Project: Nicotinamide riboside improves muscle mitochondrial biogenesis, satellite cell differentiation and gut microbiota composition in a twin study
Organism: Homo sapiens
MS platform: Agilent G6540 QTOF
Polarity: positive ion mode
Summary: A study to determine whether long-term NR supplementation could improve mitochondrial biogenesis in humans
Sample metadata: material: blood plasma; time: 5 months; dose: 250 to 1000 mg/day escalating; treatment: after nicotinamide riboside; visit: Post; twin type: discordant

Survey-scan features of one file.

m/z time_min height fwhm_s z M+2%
534.316 2.04 2.7e3 6 1 15
482.323 2.06 1.1e4 4 1 6
504.306 2.06 6.7e3 4 1 -
480.309 2.09 2.2e4 4 1 -
198.128 2.09 3.2e3 108 - -
501.279 2.09 3.0e3 9 - -
265.119 2.10 1.3e5 4 1 2
287.101 2.10 4.9e4 4 1 2
309.156 2.10 1.6e4 5 1 3
551.211 2.10 9.6e3 4 1 9
303.074 2.10 6.5e3 4 1 15
130.050 2.10 5.1e3 4 1 -
478.293 2.16 3.6e4 4 1 -
500.276 2.16 1.0e4 9 - -
144.102 2.19 3.7e3 4 - -
454.293 2.21 1.8e4 5 1 4
476.276 2.21 7.6e3 4 1 -
130.061 2.24 4.1e3 3 - -
160.133 2.25 8.8e4 4 1 1
218.139 2.26 8.0e4 4 1 1
138.055 2.30 2.1e4 4 1 -
144.982 2.32 8.6e3 104 - -
137.071 2.40 1.6e5 4 1 1
121.051 2.42 8.7e3 106 - -
146.117 2.46 3.1e3 6 - -
276.182 2.57 5.5e3 4 1 -
160.134 2.57 4.2e3 4 - -
103.955 2.62 3.3e3 103 - -
263.110 2.85 3.7e3 4 - -
146.980 2.96 4.0e3 104 - -
118.086 3.01 5.0e3 108 - -
284.295 3.03 2.8e3 108 - -
84.911 3.14 3.1e3 4 - -
132.102 3.17 3.9e3 7 1 -
85.028 3.22 3.3e3 5 - -
204.124 3.23 1.3e6 5 1 1
145.050 3.23 3.7e3 6 - -
242.079 3.28 5.6e3 4 1 9
542.729 3.29 6.4e3 7 - -
794.612 3.29 2.9e3 7 1 -
710.651 3.30 3.4e3 7 - -
544.727 3.30 3.2e3 7 - -
878.572 3.30 2.8e3 7 1 -
964.532 3.31 3.0e3 7 1 37
458.768 3.32 4.9e3 7 - -
79.990 3.33 3.9e4 9 - -
626.690 3.33 3.0e3 7 - -
122.924 3.34 5.1e4 6 1 17
290.847 3.34 1.9e4 7 1 30
206.886 3.34 1.6e4 6 1 25
374.807 3.34 2.9e3 6 - -
81.988 3.35 3.9e3 9 - -
962.534 3.36 3.0e3 7 1 -
158.118 3.41 3.2e3 3 - -
1008.074 3.42 2.8e3 3 - -
262.758 3.43 3.4e3 15 - -
336.691 3.44 3.0e3 13 - -
260.760 3.44 2.9e3 6 - -
338.342 3.54 3.6e4 7 1 4
922.010 3.54 3.1e3 16 1 -
112.896 3.55 2.0e4 10 - -
114.893 3.55 1.1e4 9 - -
158.067 3.57 3.0e3 8 - -
146.117 3.59 3.8e4 7 1 1
382.379 3.63 7.0e3 9 1 5
394.352 3.63 3.6e3 66 - -
79.990 3.64 3.3e3 29 - -
132.102 3.78 4.3e3 6 1 -
262.165 3.81 3.6e3 5 1 -
526.431 3.83 3.2e3 67 - -
144.102 3.86 1.4e6 6 1 1
287.196 3.86 5.3e3 4 1 -
182.058 3.86 5.3e3 6 - -
202.155 3.87 5.4e3 6 1 -
438.379 3.92 4.3e3 68 - -
310.310 3.92 3.0e3 32 - -
121.051 3.97 7.5e3 31 - -
482.405 3.98 3.9e3 63 - -
130.159 3.98 3.6e3 51 - -
178.087 3.99 2.8e3 5 1 -
198.128 4.00 2.7e3 31 - -
59.073 4.06 1.3e4 5 1 -
273.122 4.06 4.6e3 3 - -
118.086 4.07 2.3e6 6 1 -
235.166 4.07 8.2e4 4 1 1
156.042 4.07 1.2e4 6 1 12
162.124 4.07 1.0e4 6 1 -
176.140 4.07 1.0e4 6 1 -
58.065 4.07 1.0e4 5 - -
257.148 4.07 5.0e3 4 1 -
140.068 4.07 4.4e3 5 1 -
84.081 4.21 2.8e3 5 - -
130.086 4.22 5.9e4 4 1 -
166.087 4.25 3.7e5 4 1 1
120.081 4.25 5.8e4 4 1 -
194.118 4.29 3.0e3 37 - -
132.102 4.32 4.8e5 4 1 1
86.096 4.32 8.3e4 4 1 -
186.113 4.32 7.9e3 4 1 -
205.098 4.36 3.2e5 4 1 1
188.071 4.36 9.2e4 4 1 1
243.053 4.36 1.2e4 2 1 -
159.092 4.36 7.3e3 4 1 -
146.060 4.36 6.3e3 4 1 -
132.081 4.36 3.7e3 4 - -
144.080 4.36 2.9e3 4 - -
143.073 4.36 2.7e3 4 - -
209.092 4.37 1.3e4 4 1 -
176.129 4.37 4.1e3 3 - -
72.081 4.40 4.5e3 3 - -
130.086 4.43 4.9e3 4 1 -
144.102 4.44 4.8e4 4 1 -
229.155 4.46 2.2e4 5 1 2
338.342 4.48 3.7e3 20 - -
148.097 4.50 7.0e3 4 - -
248.149 4.53 6.8e3 6 1 -
132.102 4.54 3.4e5 3 1 1
138.055 4.54 1.9e5 4 1 1
86.096 4.54 6.7e4 3 1 -
195.123 4.56 3.1e3 36 - -
122.081 4.63 2.7e3 15 - -
144.982 4.67 5.4e3 51 - -
64.016 4.70 3.0e4 10 1 -
906.822 4.70 5.2e3 10 - -
838.835 4.72 5.4e3 11 1 -
105.042 4.72 4.6e3 8 - -
132.003 4.72 2.7e3 5 - -
226.951 4.73 8.6e4 5 1 1
90.977 4.73 7.7e4 5 1 -
158.964 4.73 3.3e4 5 1 -
362.925 4.73 1.8e4 5 1 -
430.912 4.73 1.5e4 7 1 3
294.938 4.73 1.3e4 5 1 -
498.899 4.73 1.1e4 9 1 5
566.887 4.73 8.5e3 9 1 5
702.860 4.73 7.3e3 10 1 -
634.873 4.73 7.1e3 9 1 -
1110.783 4.73 4.2e3 10 - -
282.119 4.73 3.3e3 4 1 -
770.848 4.74 6.1e3 10 1 -
1314.743 4.76 3.4e3 10 - -
1042.796 4.78 4.5e3 10 1 -
974.808 4.79 5.1e3 10 - -
1178.770 4.79 4.2e3 10 - -
1246.757 4.79 3.6e3 10 1 11
1382.730 4.79 3.1e3 9 1 -
150.058 4.89 1.4e4 2 1 -
182.078 4.89 5.6e3 3 - -
160.096 4.90 1.7e4 3 1 -
144.982 4.96 4.6e3 14 1 54
203.139 4.97 7.7e3 3 - -
213.000 5.04 7.3e3 3 - -
403.009 5.04 5.7e3 3 - -
593.018 5.04 2.8e3 3 - -
118.086 5.12 1.7e5 3 1 1
72.081 5.12 4.2e4 2 1 -
148.096 5.12 2.8e3 3 - -
162.113 5.13 3.0e6 3 1 1
184.094 5.13 1.3e4 3 1 -
323.216 5.13 2.8e3 3 - -
116.071 5.14 4.6e5 4 1 -
70.065 5.14 4.5e4 4 1 -
160.035 5.14 1.2e4 3 - -
138.053 5.14 7.6e3 3 1 -
158.964 5.14 2.9e3 4 - -
146.082 5.18 4.4e3 3 - -
438.378 5.19 3.0e3 52 - -
130.086 5.22 5.7e3 3 - -
229.155 5.23 1.3e4 7 1 -
195.123 5.28 3.8e3 44 - -
226.046 5.33 4.5e3 3 - -
430.161 5.33 3.1e3 16 1 -
182.082 5.34 1.0e5 3 1 -
165.055 5.34 9.3e3 4 1 -
220.037 5.34 8.3e3 3 - -
136.076 5.34 7.6e3 4 - -
205.063 5.34 4.5e3 6 1 -
144.102 5.42 4.0e3 4 - -
383.116 5.43 9.4e4 12 - -
198.098 5.43 6.4e3 15 - -
385.121 5.44 3.5e3 12 - -
173.092 5.49 2.8e3 2 - -
360.324 5.50 8.4e3 17 1 4
203.053 5.53 3.0e5 12 1 1
219.027 5.53 2.2e4 13 1 -
384.119 5.53 1.3e4 12 - -
141.066 5.54 7.7e3 3 1 -
123.085 5.54 4.2e3 21 - -
143.081 5.58 3.9e3 3 - -
126.022 5.59 7.4e3 3 - -
194.118 5.59 5.9e3 46 - -
169.986 5.59 3.8e3 4 - -
420.015 5.59 2.9e3 2 - -
104.071 5.61 7.3e3 18 1 -
212.103 5.61 2.7e3 3 - -
162.113 5.66 7.7e3 3 - -
224.128 5.67 1.1e4 4 1 -
226.952 5.67 4.2e3 3 - -
217.154 5.68 3.2e3 2 - -
122.081 5.71 1.2e5 5 1 2
104.071 5.71 8.9e3 5 1 -
231.146 5.71 3.0e3 2 - -
203.139 5.76 3.7e3 2 - -
132.077 5.78 2.8e5 2 1 1
263.147 5.78 8.4e3 2 - -
154.059 5.78 4.8e3 2 - -
212.104 5.83 3.1e3 2 - -
90.055 5.85 6.8e4 3 1 -
217.130 5.86 1.1e4 3 1 -
133.070 5.86 4.3e3 4 - -
189.124 5.87 5.8e3 2 - -
129.066 5.91 1.9e5 3 1 -
83.060 5.91 7.2e3 3 - -
118.061 5.92 1.4e4 3 1 -
120.065 5.99 5.6e4 3 - -
74.060 5.99 8.6e3 3 - -
102.055 5.99 5.5e3 2 - -
123.085 6.00 2.7e3 16 - -
175.108 6.02 5.5e3 3 - -
134.081 6.09 5.0e3 3 - -
76.039 6.11 8.2e3 2 - -
104.071 6.11 3.8e3 6 - -
269.125 6.16 6.3e3 3 - -
152.038 6.16 3.2e3 3 - -
166.053 6.26 3.8e3 2 - -
147.076 6.31 6.6e5 4 1 1
130.050 6.31 1.6e5 4 1 1
169.058 6.31 2.7e4 3 1 -
84.044 6.31 9.0e3 4 - -
185.032 6.31 5.2e3 4 - -
101.070 6.31 4.3e3 4 - -
191.114 6.31 3.0e3 4 - -
229.119 6.31 3.0e3 5 1 -
342.063 6.31 2.9e3 2 1 -
159.149 6.31 2.8e3 3 - -
191.040 6.32 2.8e3 6 - -
106.050 6.37 3.4e3 3 - -
188.176 6.38 3.4e3 4 - -
122.081 6.39 1.8e4 38 1 -
368.999 6.41 4.4e3 18 - -
133.061 6.42 3.0e4 3 1 -
258.110 6.42 2.7e4 3 1 2
479.069 6.42 2.9e3 3 - -
315.080 6.43 1.7e4 6 1 -
1060.010 6.43 2.7e3 7 1 36
160.060 6.44 3.8e3 4 - -
293.099 6.45 1.2e5 4 1 2
347.017 6.45 3.2e4 8 1 3
693.026 6.45 1.3e4 7 1 8
1038.030 6.45 7.2e3 6 1 36
1037.025 6.45 3.6e3 6 - -
346.010 6.46 1.3e4 8 - -
692.020 6.46 9.8e3 6 - -
691.020 6.46 3.0e3 8 - -
170.093 6.49 9.6e4 5 1 1
124.087 6.49 6.3e3 6 1 -
715.007 6.50 3.1e3 9 - -
148.061 6.54 5.0e3 3 - -
176.103 6.55 1.1e5 3 1 1
159.077 6.55 2.6e4 3 1 -
522.112 6.55 4.1e3 3 1 -
198.086 6.56 3.8e3 3 - -
203.151 6.58 1.6e4 3 1 -
217.082 6.73 5.8e3 4 - -
175.144 6.86 4.6e3 3 1 -
189.160 6.96 6.2e3 3 - -
156.077 6.99 2.2e5 4 1 1
110.071 6.99 1.1e4 5 1 -
178.059 6.99 5.5e3 4 - -
161.129 7.00 1.6e4 2 1 -
189.135 7.03 7.3e3 3 1 -
170.093 7.07 2.0e4 4 1 -
197.101 7.14 3.1e3 3 - -
175.119 7.15 1.3e5 4 1 1
175.120 7.16 8.0e4 4 1 1
147.113 7.29 8.3e4 3 1 -
130.086 7.29 1.2e4 3 1 -
133.097 7.35 1.7e4 3 1 -
116.071 7.35 4.6e3 2 - -
151.035 7.61 5.2e3 5 - -
349.018 7.69 6.1e3 4 1 46
241.031 7.91 3.1e3 4 - -
293.099 7.95 1.4e4 3 1 -
167.013 8.15 8.7e3 9 1 -
125.986 8.15 7.5e3 7 - -
214.918 8.15 4.2e3 5 - -
255.945 8.16 5.4e3 7 - -
420.007 8.40 3.6e3 3 - -
192.138 10.36 3.4e3 101 - -
436.342 10.61 3.1e3 52 1 -
391.284 10.63 7.2e3 141 - -
195.123 10.67 4.6e3 44 1 -
663.454 10.69 7.3e3 5 1 16
537.535 10.69 2.7e3 5 1 -
604.385 11.04 2.9e3 21 - -
276.196 11.73 2.9e3 81 - -
604.383 12.44 4.2e3 2 - -
